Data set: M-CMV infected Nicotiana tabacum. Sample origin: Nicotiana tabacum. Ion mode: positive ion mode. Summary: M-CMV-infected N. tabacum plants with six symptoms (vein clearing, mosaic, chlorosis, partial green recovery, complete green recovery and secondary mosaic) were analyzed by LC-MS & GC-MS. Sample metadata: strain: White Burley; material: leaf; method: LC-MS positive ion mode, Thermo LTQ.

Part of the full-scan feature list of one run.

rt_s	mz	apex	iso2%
364	835.8	2.0e4	-
364	884.8	1.9e4	-
364	607.4	1.9e4	-
364	303.4	1.4e4	-
364	976.7	1.3e4	-
364	853.7	3.7e4	-
364	295.6	3.2e4	-
364	849.9	3.1e4	-
364	851.9	2.7e4	-
364	824.7	2.7e4	-
364	767.4	1.5e4	-
364	861.8	1.4e4	-
365	904.2	5.6e4	-
365	640.4	3.3e4	-
365	665.7	2.5e4	-
365	462.3	2.3e4	-
365	664.4	2.2e4	-
365	336.4	2.1e4	-
365	234.2	2.0e4	-
365	924.7	1.9e4	-
365	160.3	1.8e4	-
365	936.8	1.8e4	-
365	951.8	1.7e4	-
365	855.3	1.7e4	-
365	997.0	1.7e4	-
365	898.8	1.6e4	-
365	796.6	1.5e4	-
365	893.9	1.4e4	-
365	337.5	1.3e4	-
365	666.4	4.6e4	-
365	593.6	3.6e4	18
365	639.6	2.2e4	-
365	938.5	2.2e4	-
365	998.8	2.2e4	-
365	877.9	2.2e4	-
365	634.5	1.7e4	-
365	936.0	1.5e4	-
365	982.5	1.5e4	-
365	975.7	1.3e4	-
365	873.9	2.8e4	-
365	862.9	2.5e4	-
365	929.8	2.2e4	-
365	918.5	2.2e4	-
365	926.8	1.6e4	-
365	216.4	1.4e4	-
365	984.2	1.3e4	-
366	882.5	2.9e4	-
366	777.9	1.9e4	-
366	923.8	1.8e4	-
366	220.1	1.5e4	-
366	697.4	1.3e4	-
366	409.2	6.1e4	-
366	556.8	2.7e4	-
366	440.5	1.4e4	-
367	829.0	4.6e4	-
367	408.2	4.3e4	-
367	800.9	4.1e4	-
367	695.2	2.4e4	-
367	716.5	2.2e4	-
367	433.5	1.4e4	-
367	879.7	6.8e4	-
367	802.5	6.4e4	-
367	408.8	4.9e4	-
367	454.2	2.9e4	-
368	861.5	1.6e4	-
368	713.9	2.3e4	-
368	864.4	2.1e4	-
368	975.6	1.4e4	-
368	953.9	1.3e4	-
369	906.2	5.5e4	-
369	913.8	4.3e4	-
369	980.1	4.1e4	-
369	909.6	3.7e4	-
369	813.9	2.9e4	-
369	767.0	2.0e4	-
369	949.8	1.5e4	-
369	851.6	1.5e4	-
369	858.8	1.4e4	-
369	741.9	1.4e4	-
369	920.8	1.3e4	-
369	768.6	1.3e4	-
369	982.2	3.2e4	-
369	295.8	3.1e4	-
369	614.7	2.4e4	-
369	736.3	2.0e4	-
369	837.7	1.9e4	-
370	987.9	3.0e4	-
370	568.6	2.4e4	-
370	926.8	1.7e4	-
370	698.5	1.6e4	-
370	943.7	1.6e4	-
370	948.8	1.5e4	-
371	916.5	6.0e4	-
371	889.8	4.3e4	-
371	836.8	2.9e4	-
371	615.8	2.9e4	-
371	854.6	2.4e4	-
371	826.0	1.9e4	-
371	866.0	1.5e4	-
371	897.7	1.4e4	-
371	903.5	4.0e4	-
371	902.7	3.7e4	-
371	877.7	1.8e4	-
371	857.9	1.4e4	-
371	786.2	1.4e4	-
371	962.4	5.0e4	30
371	852.7	2.8e4	-
372	915.5	5.6e4	-
372	905.3	4.9e4	-
372	803.8	4.8e4	-
372	766.2	4.6e4	-
372	853.9	4.5e4	-
372	665.8	2.8e4	-
372	846.7	2.3e4	-
372	940.9	2.2e4	-
372	939.6	2.0e4	-
372	823.7	3.2e4	-
372	962.0	2.6e4	-
372	812.7	2.4e4	-
372	856.9	2.2e4	-
372	860.8	1.8e4	-
372	900.0	1.7e4	-
372	796.7	1.7e4	-
372	663.7	1.7e4	-
372	923.9	1.6e4	-
372	883.9	1.5e4	-
372	678.7	1.4e4	-
372	998.1	1.4e4	-
373	892.5	3.1e4	-
373	911.9	3.0e4	-
373	849.8	2.9e4	-
373	878.6	2.3e4	-
373	940.6	2.0e4	-
373	369.5	1.4e4	-
373	800.5	5.2e4	28
373	847.8	2.2e4	-
373	840.6	2.1e4	-
373	828.5	1.9e4	-
373	896.7	1.8e4	-
373	599.6	1.6e4	-
373	864.2	1.5e4	-
373	922.7	1.5e4	-
373	947.8	1.3e4	-
374	874.7	4.8e4	-
374	666.4	4.1e4	-
374	594.2	3.4e4	19
374	883.1	1.8e4	-
374	810.7	1.7e4	-
374	741.5	1.6e4	-
374	409.3	1.6e4	-
374	462.0	1.5e4	-
374	955.9	1.4e4	-
374	963.1	1.4e4	-
374	429.6	1.4e4	-
374	742.3	5.9e4	-
374	887.8	5.4e4	-
374	900.7	3.3e4	-
374	925.7	2.0e4	-
374	845.6	1.4e4	-
375	822.7	4.3e4	-
375	862.9	3.2e4	-
375	747.8	2.4e4	-
375	684.5	1.5e4	-
375	782.6	1.4e4	-
375	888.6	5.3e4	-
375	862.6	3.6e4	-
375	930.5	2.7e4	-
375	192.2	2.6e4	-
375	898.7	2.2e4	-
375	840.0	1.9e4	-
375	795.6	1.9e4	-
375	833.6	1.7e4	-
375	921.8	1.7e4	-
375	763.7	1.5e4	-
375	856.2	1.5e4	-
375	945.5	1.3e4	-
375	838.6	1.3e4	-
375	832.2	1.3e4	-
376	764.5	6.5e4	-
376	765.7	6.2e4	-
376	640.4	3.2e4	26
376	872.7	2.4e4	-
376	937.8	2.1e4	-
376	850.8	2.0e4	-
376	844.7	1.5e4	-
376	921.5	1.4e4	-
376	901.9	5.2e4	-
376	766.5	4.9e4	-
376	940.0	2.5e4	-
376	938.9	2.4e4	-
376	853.4	2.3e4	-
376	664.3	1.9e4	-
376	193.0	1.8e4	-
376	919.5	1.5e4	-
376	975.8	1.4e4	-
376	767.4	6.8e4	-
376	637.7	4.0e4	-
376	903.5	3.9e4	-
376	155.1	2.7e4	-
376	780.6	2.7e4	-
376	828.9	1.6e4	-
376	897.9	1.5e4	-
376	924.8	1.5e4	-
377	699.5	4.6e4	-
377	879.0	2.2e4	-
377	141.0	1.8e4	-
377	863.4	2.7e4	-
377	878.2	2.4e4	-
377	882.5	1.8e4	-
377	385.5	1.6e4	-
377	933.4	1.5e4	-
377	931.2	1.4e4	-
378	601.3	1.6e4	-
378	218.1	1.6e4	-
379	213.1	1.7e4	-
380	200.9	4.9e4	-
380	105.1	4.4e4	-
381	300.3	1.3e4	-
381	220.0	1.7e4	-
382	165.0	3.6e4	-
382	272.1	1.4e4	-
382	80.2	1.3e4	-
382	295.0	3.3e4	-
383	94.2	3.5e4	-
383	206.1	2.3e4	-
383	297.0	1.4e4	-
383	219.1	1.3e4	-
383	231.1	1.3e4	-
384	203.1	4.4e4	-
384	295.9	3.8e4	-
384	200.0	3.7e4	-
384	194.0	2.8e4	-
384	98.9	2.3e4	-
384	287.0	2.6e4	-
385	202.0	4.1e4	-
385	212.1	1.9e4	-
385	233.1	1.7e4	-
385	196.9	7.1e4	-
385	90.1	4.5e4	-
385	305.1	2.6e4	-
386	188.0	2.2e4	-
386	294.1	1.4e4	-
387	186.1	6.1e4	-
387	286.3	1.8e4	-
387	232.0	1.8e4	-
387	214.0	1.4e4	-
388	212.9	2.7e4	-
388	92.0	2.6e4	-
389	303.5	1.8e4	-
391	82.9	3.4e4	-
394	286.3	1.3e4	-
395	211.0	1.7e4	-
397	209.9	5.4e4	-
398	82.8	2.6e4	-
401	179.2	2.3e4	-
407	303.6	2.4e4	-
416	303.5	1.6e4	-
416	233.4	1.3e4	-
433	295.1	1.5e4	-
441	295.5	2.0e4	-
